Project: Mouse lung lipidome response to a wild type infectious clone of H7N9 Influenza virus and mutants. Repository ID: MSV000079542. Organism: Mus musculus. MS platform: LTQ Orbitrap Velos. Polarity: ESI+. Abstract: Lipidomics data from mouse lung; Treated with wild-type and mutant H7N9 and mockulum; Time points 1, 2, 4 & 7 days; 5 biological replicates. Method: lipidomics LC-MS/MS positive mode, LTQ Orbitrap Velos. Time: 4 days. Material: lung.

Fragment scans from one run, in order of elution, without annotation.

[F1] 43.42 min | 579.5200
pk 136.148 11
pk 239.198 41
pk 240.219 43
pk 241.195 18
pk 247.294 14
pk 265.270 66
pk 266.243 100
pk 267.249 59
pk 321.364 15
pk 322.320 26
pk 323.277 21
pk 504.685 12
pk 505.611 23
pk 561.565 17

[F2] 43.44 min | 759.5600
pk 184.018 100
pk 185.083 10
pk 281.090 34
pk 281.989 22
pk 356.155 9
pk 429.146 14
pk 430.199 20
pk 503.235 15
pk 504.146 47
pk 575.608 14
pk 587.597 33
pk 618.613 10
pk 714.388 7
pk 741.553 34

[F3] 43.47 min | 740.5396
pk 377.421 13
pk 502.355 6
pk 568.581 13
pk 599.588 26
pk 604.644 20
pk 639.509 9
pk 647.649 18
pk 659.628 9
pk 666.653 9
pk 677.700 7
pk 681.518 10
pk 695.553 100
pk 722.592 40
pk 723.541 9

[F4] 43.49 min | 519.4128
pk 189.062 9
pk 392.316 8
pk 419.386 10
pk 445.299 8
pk 456.141 14
pk 461.204 14
pk 473.749 16
pk 474.371 59
pk 475.355 8
pk 483.672 9
pk 500.572 36
pk 501.439 100
pk 502.331 31
pk 503.208 25

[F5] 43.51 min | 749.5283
pk 184.019 96
pk 489.384 12
pk 493.361 9
pk 564.555 19
pk 576.764 30
pk 577.573 100
pk 578.563 91
pk 651.633 13
pk 689.413 10
pk 690.574 24
pk 691.568 39
pk 704.588 10
pk 731.547 62
pk 732.601 25

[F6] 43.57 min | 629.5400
pk 203.111 4
pk 204.198 3
pk 269.181 5
pk 270.214 6
pk 271.213 4
pk 287.303 2
pk 341.311 55
pk 342.307 100
pk 343.308 58
pk 344.245 3
pk 345.225 1
pk 396.402 2
pk 397.417 2
pk 611.566 2

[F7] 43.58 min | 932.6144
pk 116.022 3
pk 184.073 4
pk 242.993 3
pk 268.978 3
pk 286.989 100
pk 287.993 13
pk 327.848 3
pk 334.386 3
pk 341.304 4
pk 439.341 3
pk 454.803 3
pk 456.404 3
pk 486.212 3
pk 627.522 3

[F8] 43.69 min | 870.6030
pk 184.038 7
pk 341.345 4
pk 577.540 97
pk 578.748 3
pk 626.651 3
pk 651.671 10
pk 652.668 24
pk 653.594 100
pk 654.481 5
pk 685.735 12
pk 807.638 7
pk 810.621 9
pk 812.664 10
pk 852.648 21

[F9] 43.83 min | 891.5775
pk 219.146 52
pk 577.684 34
pk 578.599 78
pk 587.543 35
pk 628.674 100
pk 629.649 43
pk 630.642 33
pk 631.576 47
pk 706.747 39
pk 828.758 31
pk 831.788 36
pk 833.695 31
pk 846.846 33
pk 873.698 57

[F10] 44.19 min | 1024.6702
pk 282.162 8
pk 308.227 7
pk 504.525 13
pk 520.613 20
pk 538.484 7
pk 609.582 12
pk 661.755 8
pk 689.309 12
pk 844.866 11
pk 915.026 6
pk 966.694 11
pk 992.614 7
pk 1006.684 100
pk 1007.483 12

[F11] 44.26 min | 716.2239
pk 184.046 28
pk 281.046 7
pk 297.059 7
pk 341.001 3
pk 355.075 24
pk 371.129 27
pk 429.114 100
pk 445.112 47
pk 519.171 7
pk 651.071 8
pk 665.779 3
pk 667.169 67
pk 680.614 4
pk 681.253 45

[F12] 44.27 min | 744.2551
pk 184.049 11
pk 281.025 9
pk 297.046 5
pk 341.106 5
pk 355.081 26
pk 371.091 21
pk 429.119 100
pk 445.131 40
pk 519.086 5
pk 651.107 5
pk 667.129 36
pk 681.254 26
pk 684.514 8
pk 688.544 5

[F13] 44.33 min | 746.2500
pk 184.029 38
pk 355.049 14
pk 357.073 20
pk 371.097 15
pk 373.189 13
pk 429.097 43
pk 430.117 40
pk 431.094 100
pk 445.142 19
pk 447.164 31
pk 575.566 39
pk 669.176 50
pk 683.249 40
pk 728.676 19

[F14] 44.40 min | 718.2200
pk 184.084 13
pk 355.095 17
pk 357.161 16
pk 371.124 9
pk 373.129 18
pk 429.150 35
pk 430.158 35
pk 431.141 81
pk 445.177 10
pk 447.268 34
pk 653.230 26
pk 668.082 10
pk 669.144 100
pk 683.246 68

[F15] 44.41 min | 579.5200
pk 135.052 8
pk 136.053 8
pk 239.180 37
pk 240.193 36
pk 241.237 12
pk 247.199 11
pk 248.221 18
pk 265.218 69
pk 266.232 100
pk 267.239 31
pk 321.235 7
pk 322.253 15
pk 323.285 9
pk 504.552 8

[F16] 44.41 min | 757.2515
pk 137.117 2
pk 184.072 100
pk 185.076 24
pk 186.076 12
pk 189.144 3
pk 209.147 2
pk 262.720 3
pk 269.726 2
pk 357.441 3
pk 461.877 3
pk 487.239 3
pk 537.158 3
pk 714.901 3

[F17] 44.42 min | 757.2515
pk 183.996 100
pk 185.014 22
pk 186.048 8
pk 453.775 5
pk 538.284 6
pk 573.631 11
pk 574.511 5
pk 657.504 5
pk 659.709 5
pk 693.875 7
pk 697.556 30
pk 698.554 44
pk 738.525 10
pk 739.621 18

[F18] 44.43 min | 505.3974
pk 195.021 13
pk 281.108 17
pk 282.126 7
pk 283.265 15
pk 341.388 11
pk 417.160 9
pk 442.233 18
pk 447.357 22
pk 459.490 17
pk 460.346 67
pk 469.324 10
pk 487.406 100
pk 488.380 24
pk 496.923 11

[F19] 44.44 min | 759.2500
pk 184.051 100
pk 185.079 8
pk 281.069 13
pk 282.077 12
pk 341.056 4
pk 429.179 5
pk 430.132 7
pk 503.192 7
pk 504.149 12
pk 699.562 4
pk 700.613 9
pk 740.688 5
pk 741.659 7
pk 742.501 4

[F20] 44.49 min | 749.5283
pk 184.036 100
pk 373.159 22
pk 431.094 35
pk 432.184 32
pk 433.119 22
pk 434.103 37
pk 497.369 27
pk 577.557 74
pk 623.502 71
pk 650.643 19
pk 672.328 43
pk 686.336 46
pk 690.502 39
pk 731.634 81

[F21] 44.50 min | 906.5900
pk 341.177 10
pk 355.079 32
pk 356.009 9
pk 429.111 42
pk 430.232 9
pk 601.740 9
pk 647.629 9
pk 653.628 12
pk 721.753 9
pk 825.816 9
pk 843.816 9
pk 848.645 100
pk 888.798 41
pk 889.723 18

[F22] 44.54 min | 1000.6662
pk 346.334 24
pk 550.456 30
pk 571.424 40
pk 585.519 26
pk 604.257 32
pk 627.616 39
pk 645.346 25
pk 722.597 30
pk 769.658 30
pk 796.933 30
pk 879.722 32
pk 964.642 31
pk 970.795 37
pk 982.984 100

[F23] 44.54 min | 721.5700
pk 104.107 2
pk 124.999 2
pk 184.072 100
pk 185.076 24
pk 186.077 10

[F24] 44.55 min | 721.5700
pk 184.046 100
pk 184.997 28
pk 185.999 13
pk 702.756 2
pk 703.648 27

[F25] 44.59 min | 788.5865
pk 183.992 11
pk 399.291 2
pk 458.169 1
pk 603.537 100
pk 604.405 2
pk 616.512 7
pk 617.511 1
pk 647.542 80
pk 648.672 2
pk 690.708 1
pk 725.577 1
pk 730.582 26
pk 732.510 4
pk 770.528 9

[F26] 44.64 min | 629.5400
pk 187.086 1
pk 203.149 3
pk 204.143 3
pk 269.289 5
pk 270.218 5
pk 271.188 3
pk 341.341 59
pk 342.336 100
pk 343.317 52
pk 344.274 3
pk 395.444 1
pk 396.457 2
pk 465.439 1
pk 611.562 2

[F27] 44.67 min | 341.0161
pk 97.111 7
pk 109.037 10
pk 123.140 14
pk 137.143 9
pk 151.193 6
pk 249.275 7
pk 265.309 6
pk 267.289 19
pk 281.305 15
pk 285.270 39
pk 296.320 6
pk 323.192 15
pk 324.956 100
pk 326.089 41

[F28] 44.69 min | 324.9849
pk 123.118 9
pk 137.053 8
pk 193.160 7
pk 250.246 6
pk 251.214 9
pk 265.297 18
pk 279.176 33
pk 280.229 15
pk 283.277 8
pk 289.294 29
pk 293.202 7
pk 306.199 28
pk 307.253 100
pk 308.155 16

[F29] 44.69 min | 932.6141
pk 106.978 2
pk 151.967 2
pk 184.072 3
pk 268.978 3
pk 286.989 100
pk 287.992 16
pk 305.001 4
pk 341.302 3
pk 486.207 2
pk 525.589 2
pk 648.256 2
pk 659.952 2
pk 770.506 2
pk 901.714 2

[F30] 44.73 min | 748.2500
pk 184.003 100
pk 357.128 14
pk 364.314 12
pk 429.139 11
pk 430.113 13
pk 431.118 37
pk 432.228 26
pk 433.169 33
pk 447.178 10
pk 496.386 19
pk 671.201 26
pk 685.245 38
pk 729.808 17
pk 730.682 29

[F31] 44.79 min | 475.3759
pk 99.100 37
pk 113.100 26
pk 141.073 71
pk 155.084 50
pk 169.110 40
pk 289.103 100
pk 303.156 74
pk 307.186 79
pk 317.083 56
pk 321.200 41
pk 335.300 40
pk 339.311 26
pk 419.285 28
pk 457.329 22

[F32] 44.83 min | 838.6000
pk 568.328 6
pk 651.566 8
pk 652.633 12
pk 653.573 100
pk 654.441 2
pk 697.544 14
pk 740.609 1
pk 780.588 4
pk 806.724 2
pk 820.754 1

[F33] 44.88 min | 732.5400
pk 183.966 100
pk 184.962 27
pk 186.006 11

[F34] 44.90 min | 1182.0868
pk 533.018 2
pk 573.220 25
pk 601.059 47
pk 673.119 22
pk 701.113 86
pk 719.216 3
pk 875.571 2
pk 879.639 2
pk 963.966 2
pk 995.825 2
pk 1052.588 2
pk 1078.758 3
pk 1163.960 20
pk 1165.145 100

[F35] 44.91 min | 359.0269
pk 222.122 12
pk 231.181 9
pk 261.323 8
pk 277.219 9
pk 283.224 9
pk 295.292 8
pk 296.294 57
pk 299.216 11
pk 313.248 55
pk 314.277 100
pk 317.136 37
pk 340.338 29
pk 341.322 71
pk 342.327 41

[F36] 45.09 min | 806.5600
pk 183.955 100
pk 184.902 12
pk 185.989 3
pk 389.249 10
pk 418.164 18
pk 494.344 2
pk 611.554 2
pk 621.539 11
pk 634.624 2
pk 665.507 2
pk 701.571 2
pk 719.529 4
pk 747.527 2
pk 788.572 22

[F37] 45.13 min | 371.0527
pk 129.050 10
pk 147.034 10
pk 194.995 22
pk 203.086 4
pk 241.089 12
pk 259.144 30
pk 269.027 4
pk 295.014 14
pk 310.943 11
pk 325.303 6
pk 328.991 100
pk 329.669 6
pk 353.106 27
pk 355.094 26

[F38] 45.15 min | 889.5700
pk 341.311 4
pk 343.355 6
pk 345.227 5
pk 627.655 20
pk 628.625 29
pk 629.595 100
pk 704.693 39
pk 753.703 11
pk 813.415 10
pk 829.575 5
pk 830.960 8
pk 831.694 10
pk 871.675 18
pk 873.044 4

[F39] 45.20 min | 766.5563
pk 183.993 24
pk 364.283 6
pk 403.291 15
pk 549.611 8
pk 581.598 6
pk 594.672 6
pk 597.513 26
pk 625.527 100
pk 643.652 7
pk 669.500 6
pk 685.606 8
pk 703.624 7
pk 748.570 15
pk 749.551 23

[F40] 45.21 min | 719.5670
pk 184.042 100
pk 184.978 18
pk 657.611 1
pk 701.776 1
pk 702.614 23

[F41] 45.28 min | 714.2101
pk 184.147 6
pk 267.006 6
pk 355.054 63
pk 371.053 84
pk 371.749 5
pk 393.328 3
pk 531.628 11
pk 573.530 10
pk 615.564 3
pk 655.409 100
pk 669.303 5
pk 695.722 6
pk 696.594 9
pk 697.612 3

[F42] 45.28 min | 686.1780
pk 184.072 24
pk 219.173 18
pk 221.083 16
pk 225.041 17
pk 281.050 18
pk 285.008 32
pk 299.061 25
pk 341.017 28
pk 343.014 18
pk 355.068 100
pk 357.065 19
pk 359.028 40
pk 360.028 26
pk 361.025 39

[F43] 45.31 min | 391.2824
pk 71.094 11
pk 113.087 34
pk 149.003 96
pk 167.005 24
pk 233.149 1
pk 261.127 19
pk 279.150 100
pk 333.187 1
pk 346.336 1
pk 373.341 7
pk 374.316 2

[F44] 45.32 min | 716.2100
pk 184.015 100
pk 184.938 6
pk 355.110 8
pk 357.186 8
pk 371.170 11
pk 372.192 5
pk 373.075 18
pk 429.194 5
pk 547.523 19
pk 656.477 12
pk 657.556 6
pk 667.209 7
pk 697.588 9
pk 698.594 10

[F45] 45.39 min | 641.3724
pk 194.946 100
pk 283.113 10
pk 341.312 17
pk 355.238 16
pk 456.365 19
pk 559.533 9
pk 560.527 11
pk 577.532 10
pk 578.589 21
pk 596.547 14
pk 597.575 11
pk 622.700 12
pk 623.611 42
pk 624.600 13

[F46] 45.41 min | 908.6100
pk 258.094 5
pk 283.013 15
pk 286.997 6
pk 428.999 4
pk 603.591 100
pk 627.681 4
pk 649.597 62
pk 651.651 10
pk 667.598 4
pk 723.658 5
pk 807.752 6
pk 827.834 3
pk 850.850 4
pk 890.815 10

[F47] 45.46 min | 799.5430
pk 95.085 8
pk 120.966 8
pk 124.036 6
pk 184.072 80
pk 185.076 7
pk 195.002 100
pk 196.005 16
pk 197.006 11
pk 222.012 39
pk 287.236 6
pk 341.304 14
pk 604.534 16
pk 605.540 14
pk 627.524 9

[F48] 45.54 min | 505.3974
pk 123.061 14
pk 281.168 16
pk 283.174 12
pk 431.383 9
pk 442.345 13
pk 447.354 15
pk 448.517 15
pk 459.465 15
pk 460.340 93
pk 469.505 14
pk 487.528 100
pk 488.468 30
pk 489.143 10
pk 496.903 10

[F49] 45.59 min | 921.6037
pk 96.081 2
pk 219.173 25
pk 311.236 5
pk 316.128 1
pk 338.247 7
pk 411.201 3
pk 429.211 1
pk 467.263 85
pk 485.274 9
pk 685.429 10
pk 703.439 25
pk 865.546 2
pk 903.596 3
pk 921.606 100

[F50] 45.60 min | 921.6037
pk 282.160 1
pk 338.261 5
pk 411.244 4
pk 467.280 100
pk 468.001 6
pk 485.411 2
pk 685.509 23
pk 703.473 16
pk 704.141 1
pk 865.619 4
pk 903.689 9

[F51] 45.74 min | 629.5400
pk 203.166 3
pk 204.222 2
pk 269.244 4
pk 270.203 5
pk 271.207 3
pk 341.345 53
pk 342.325 100
pk 343.309 54
pk 344.289 3
pk 345.311 3
pk 396.477 2
pk 584.488 1
pk 611.532 3
pk 612.516 2

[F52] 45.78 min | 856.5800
pk 183.988 100
pk 385.173 2
pk 544.392 2
pk 552.435 2
pk 570.450 3
pk 577.620 2
pk 628.710 3
pk 671.542 61
pk 758.610 2
pk 769.514 54
pk 797.673 2
pk 798.742 2
pk 820.441 2
pk 838.610 10

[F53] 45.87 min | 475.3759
pk 85.112 26
pk 99.087 38
pk 113.047 23
pk 141.033 62
pk 155.086 39
pk 169.130 37
pk 289.101 100
pk 303.070 70
pk 307.191 33
pk 317.099 78
pk 321.163 18
pk 335.172 18
pk 419.282 11
pk 457.375 15

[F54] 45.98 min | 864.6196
pk 183.967 15
pk 520.755 10
pk 521.651 16
pk 522.645 16
pk 608.423 6
pk 653.512 5
pk 679.640 85
pk 752.676 6
pk 779.661 28
pk 804.603 8
pk 805.811 9
pk 806.714 21
pk 846.659 100
pk 847.668 11

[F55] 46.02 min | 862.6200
pk 207.989 2
pk 520.538 39
pk 538.499 12
pk 655.662 2
pk 677.608 21
pk 682.633 2
pk 700.641 2
pk 764.617 2
pk 775.685 2
pk 802.749 4
pk 803.633 4
pk 804.693 3
pk 844.661 100
pk 845.691 3

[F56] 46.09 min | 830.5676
pk 183.952 100
pk 385.326 9
pk 446.281 15
pk 520.330 2
pk 544.303 2
pk 645.479 8
pk 646.599 11
pk 647.533 5
pk 769.548 6
pk 770.499 70
pk 771.523 27
pk 772.521 2
pk 812.590 15
pk 813.562 2

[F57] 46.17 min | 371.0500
pk 128.998 9
pk 147.072 9
pk 194.994 24
pk 241.202 11
pk 259.139 37
pk 268.247 4
pk 268.957 3
pk 294.994 11
pk 311.042 9
pk 313.190 3
pk 325.285 3
pk 329.015 100
pk 353.051 25
pk 355.093 38

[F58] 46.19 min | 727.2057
pk 183.967 19
pk 339.249 28
pk 340.205 7
pk 398.317 47
pk 399.320 12
pk 543.424 13
pk 544.536 9
pk 628.649 8
pk 629.674 16
pk 667.421 100
pk 668.449 68
pk 681.527 20
pk 682.451 60
pk 709.637 26

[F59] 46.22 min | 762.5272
pk 184.030 15
pk 184.970 1
pk 577.542 100
pk 578.532 2
pk 621.534 51
pk 622.344 1
pk 703.584 1
pk 744.678 6

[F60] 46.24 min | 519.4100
pk 281.053 10
pk 420.292 6
pk 437.361 4
pk 438.393 5
pk 443.374 6
pk 456.322 9
pk 459.299 6
pk 461.356 7
pk 474.381 31
pk 483.432 7
pk 491.456 5
pk 501.270 100
pk 502.371 19
pk 503.092 14

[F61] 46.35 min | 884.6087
pk 258.166 24
pk 262.106 11
pk 624.561 6
pk 627.625 41
pk 699.636 100
pk 722.650 11
pk 783.735 16
pk 797.653 51
pk 802.620 55
pk 810.828 8
pk 825.504 10
pk 828.706 6
pk 866.626 33
pk 867.630 10

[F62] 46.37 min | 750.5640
pk 183.995 100
pk 362.311 4
pk 390.275 2
pk 392.345 3
pk 496.419 5
pk 497.482 3
pk 498.445 3
pk 565.584 2
pk 609.549 79
pk 687.723 3
pk 691.548 4
pk 705.606 2
pk 732.643 72
pk 733.722 3

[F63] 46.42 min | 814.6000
pk 183.989 3
pk 544.358 9
pk 627.605 9
pk 628.625 13
pk 629.586 100
pk 630.590 2
pk 673.552 46
pk 674.450 1
pk 716.675 1
pk 755.621 2
pk 756.548 6
pk 782.688 3
pk 796.769 2

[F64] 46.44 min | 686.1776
pk 149.044 9
pk 184.072 20
pk 221.083 7
pk 223.063 55
pk 225.042 20
pk 281.050 38
pk 285.008 23
pk 299.060 52
pk 341.017 13
pk 355.069 100
pk 357.066 8
pk 359.027 26
pk 361.025 13
pk 429.087 17

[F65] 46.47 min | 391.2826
pk 71.083 11
pk 113.066 27
pk 148.948 89
pk 166.982 21
pk 233.169 2
pk 251.098 1
pk 260.983 23
pk 279.092 100
pk 279.997 3
pk 331.248 1
pk 346.387 2
pk 373.254 7
pk 374.291 1

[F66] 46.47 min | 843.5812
pk 95.060 3
pk 124.999 4
pk 146.981 3
pk 184.072 84
pk 185.076 12
pk 186.076 5
pk 193.036 100
pk 198.974 10
pk 207.054 4
pk 221.067 36
pk 350.928 3
pk 454.085 4
pk 578.517 3
pk 666.940 3

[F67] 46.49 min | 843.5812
pk 184.115 10
pk 192.935 15
pk 518.339 10
pk 519.343 8
pk 545.495 10
pk 583.740 15
pk 587.405 7
pk 651.510 100
pk 658.655 64
pk 783.765 14
pk 784.593 8
pk 802.700 7
pk 825.049 9
pk 825.750 48

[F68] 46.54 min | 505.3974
pk 195.031 15
pk 282.993 28
pk 361.430 8
pk 431.510 11
pk 442.396 10
pk 445.388 19
pk 447.384 9
pk 459.473 21
pk 460.399 79
pk 469.411 11
pk 486.515 12
pk 487.499 100
pk 488.412 30
pk 497.056 33

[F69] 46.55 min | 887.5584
pk 146.981 21
pk 184.073 79
pk 237.062 37
pk 269.223 18
pk 283.018 42
pk 287.238 19
pk 341.303 68
pk 343.260 35
pk 619.468 100
pk 627.537 18
pk 635.338 13
pk 646.477 21
pk 743.461 33
pk 802.516 15

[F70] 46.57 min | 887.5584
pk 341.286 7
pk 343.338 7
pk 469.348 5
pk 603.417 2
pk 627.604 100
pk 628.586 3
pk 702.645 11
pk 725.659 2
pk 743.655 2
pk 802.591 29
pk 827.672 2
pk 828.590 3
pk 829.596 2
pk 869.673 21

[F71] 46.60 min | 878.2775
pk 104.106 4
pk 130.002 3
pk 146.981 10
pk 165.799 3
pk 184.072 100
pk 285.006 4
pk 305.979 20
pk 341.019 4
pk 355.068 14
pk 359.029 4
pk 593.453 3
pk 695.496 17
pk 707.908 3
pk 791.462 8

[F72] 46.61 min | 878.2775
pk 267.007 7
pk 281.061 20
pk 340.945 11
pk 355.016 100
pk 371.037 28
pk 429.056 25
pk 445.080 29
pk 503.163 25
pk 519.144 8
pk 577.036 15
pk 815.100 46
pk 818.911 6
pk 819.566 29
pk 860.604 12

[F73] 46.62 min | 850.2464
pk 221.940 16
pk 281.075 13
pk 355.069 65
pk 371.065 16
pk 429.043 18
pk 445.099 19
pk 503.078 20
pk 519.106 8
pk 577.034 11
pk 650.622 10
pk 748.570 9
pk 815.111 100
pk 831.648 12
pk 832.622 20

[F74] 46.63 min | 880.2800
pk 280.989 31
pk 354.990 82
pk 355.995 49
pk 357.029 63
pk 371.055 19
pk 372.169 22
pk 373.090 24
pk 431.156 21
pk 445.115 23
pk 447.144 29
pk 505.126 28
pk 793.370 80
pk 817.095 100
pk 820.573 31

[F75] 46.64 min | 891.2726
pk 606.278 28
pk 627.693 20
pk 628.661 27
pk 705.659 49
pk 706.719 29
pk 791.575 21
pk 803.661 39
pk 804.625 23
pk 805.708 41
pk 830.810 25
pk 832.838 58
pk 833.768 31
pk 872.741 100
pk 873.686 78

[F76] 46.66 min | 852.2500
pk 355.024 25
pk 356.109 14
pk 357.036 21
pk 371.089 9
pk 373.146 7
pk 431.147 7
pk 445.068 6
pk 447.075 11
pk 505.098 8
pk 579.102 7
pk 793.605 14
pk 815.941 8
pk 817.125 100
pk 834.593 6

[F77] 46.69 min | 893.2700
pk 627.526 52
pk 629.460 31
pk 708.650 32
pk 753.630 25
pk 788.774 25
pk 808.642 33
pk 833.567 34
pk 834.588 48
pk 837.406 100
pk 848.240 34
pk 860.776 25
pk 874.842 65
pk 875.678 66
pk 876.633 34

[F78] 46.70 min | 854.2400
pk 183.986 24
pk 355.082 14
pk 356.100 19
pk 357.060 30
pk 358.094 14
pk 373.068 13
pk 431.149 12
pk 447.139 10
pk 671.510 12
pk 794.407 21
pk 795.532 55
pk 818.617 25
pk 819.224 100
pk 836.562 12

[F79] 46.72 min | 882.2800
pk 184.136 71
pk 283.039 29
pk 355.083 49
pk 356.117 30
pk 357.079 69
pk 358.133 40
pk 621.629 31
pk 697.727 31
pk 794.507 54
pk 795.558 77
pk 819.114 100
pk 822.720 27
pk 863.705 30
pk 864.651 28

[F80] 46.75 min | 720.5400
pk 124.999 2
pk 184.072 100
pk 185.076 22
pk 186.077 10
pk 720.538 2

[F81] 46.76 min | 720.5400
pk 183.996 100
pk 185.035 25
pk 186.021 11
pk 336.288 2
pk 595.815 1
pk 596.515 8
pk 661.620 1
pk 702.603 4

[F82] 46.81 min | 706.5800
pk 124.999 3
pk 184.072 100
pk 185.076 22
pk 186.077 18
pk 187.080 2

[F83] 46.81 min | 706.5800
pk 184.035 100
pk 185.043 35
pk 186.026 28
pk 187.039 5
pk 688.633 17

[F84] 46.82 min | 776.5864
pk 183.986 10
pk 392.344 3
pk 591.607 5
pk 627.652 1
pk 635.515 100
pk 636.290 4
pk 650.529 2
pk 716.774 1
pk 717.566 4
pk 718.583 28
pk 733.473 2
pk 758.635 8

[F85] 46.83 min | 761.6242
pk 184.035 100
pk 184.969 18
pk 575.927 5
pk 576.630 19
pk 590.681 5
pk 619.643 5
pk 620.531 61
pk 621.772 8
pk 637.545 6
pk 702.555 11
pk 717.484 7
pk 718.499 59
pk 719.588 5
pk 743.576 21

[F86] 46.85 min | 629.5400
pk 163.068 5
pk 203.201 6
pk 267.212 7
pk 269.255 6
pk 270.191 6
pk 271.201 9
pk 289.206 10
pk 327.336 4
pk 341.306 86
pk 342.262 100
pk 343.273 38
pk 345.256 32
pk 555.589 7
pk 611.627 5

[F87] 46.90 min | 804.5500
pk 184.031 11
pk 619.600 3
pk 620.553 2
pk 621.544 19
pk 744.536 15
pk 745.544 100
pk 746.552 2
pk 785.717 2
pk 786.737 2

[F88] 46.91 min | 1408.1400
pk 367.218 1
pk 685.677 1
pk 686.585 3
pk 703.658 52
pk 704.648 100
pk 705.632 52
pk 706.598 1
pk 717.673 1
pk 718.694 4
pk 719.699 2
pk 885.967 2
pk 886.749 27
pk 887.725 64
pk 888.716 50

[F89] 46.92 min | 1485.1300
pk 685.706 2
pk 703.652 51
pk 704.630 5
pk 705.699 3
pk 717.654 3
pk 780.735 3
pk 781.683 7
pk 782.655 80
pk 796.644 8
pk 885.815 1
pk 963.733 3
pk 964.771 10
pk 965.705 100
pk 966.592 2

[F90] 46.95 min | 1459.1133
pk 703.568 54
pk 704.624 51
pk 717.475 4
pk 718.669 3
pk 730.666 4
pk 756.556 78
pk 757.570 87
pk 770.576 8
pk 771.667 8
pk 860.646 2
pk 939.650 79
pk 940.638 100
pk 1200.076 3
pk 1401.187 4

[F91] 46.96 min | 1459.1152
pk 685.675 2
pk 703.590 53
pk 704.601 1
pk 717.604 3
pk 756.588 78
pk 757.495 2
pk 770.573 8
pk 859.793 2
pk 880.674 1
pk 886.777 1
pk 939.637 100
pk 940.454 2
pk 1400.213 1
